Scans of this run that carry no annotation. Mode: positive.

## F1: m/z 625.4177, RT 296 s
74.0970:100 86.0966:7 147.1851:8 183.1625:25 185.1594:31 220.1812:5 220.2062:5 222.2216:5 244.0984:5 485.3377:11

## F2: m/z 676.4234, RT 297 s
74.0971:100 147.1854:7 149.0717:4 153.0397:4 183.1624:37 185.1595:17 195.0885:4

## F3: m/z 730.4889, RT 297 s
57.0706:2 74.0971:100 147.1857:13 183.1624:82 185.1592:15 219.1716:3 292.2287:4 294.2252:2 401.2915:1 403.2928:2

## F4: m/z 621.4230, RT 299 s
57.0707:1 59.0499:1 74.0970:100 147.1856:10 183.1623:50 185.1593:12 303.3315:2 621.4163:13

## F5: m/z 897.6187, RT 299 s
74.0971:22 132.0552:4 147.1855:3 183.1632:12 185.1602:5 199.9457:2 298.0133:2 303.3359:4 432.0876:2 897.6127:100

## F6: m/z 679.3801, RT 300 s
74.0971:70 96.0787:10 132.0552:100 134.0523:18 183.1627:23 205.1437:13 220.0231:12 241.1199:13 243.1177:8 350.1858:9

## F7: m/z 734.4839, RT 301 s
74.0971:100 75.1003:2 147.1856:12 183.1623:51 184.1650:3 185.1594:51 186.1632:2 294.2248:4 405.2852:2 697.7651:2

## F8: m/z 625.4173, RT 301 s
74.0971:100 75.1003:3 147.1852:9 183.1625:26 185.1594:38 188.1055:3 225.1597:3 303.3292:4

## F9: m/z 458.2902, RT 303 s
57.0706:10 74.0970:100 133.0649:11 223.1654:1

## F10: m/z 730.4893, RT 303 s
57.0705:1 74.0970:100 147.1856:13 183.1623:84 185.1592:17 223.9237:1 292.2278:5 294.2240:2 401.2927:2 403.2914:2

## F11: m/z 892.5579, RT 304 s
74.0971:100 75.1002:7 147.1858:16 183.1624:80 185.1589:15 197.8233:5 292.2274:10 380.3158:4 401.2955:17 403.2896:13

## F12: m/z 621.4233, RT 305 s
57.0707:1 74.0970:100 147.1855:9 183.1623:46 185.1593:11 220.2279:1

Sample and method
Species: Bacillus subtilis
Treatment: untreated control
Dataset: ChemProp2-Xenobiotic Metabolism
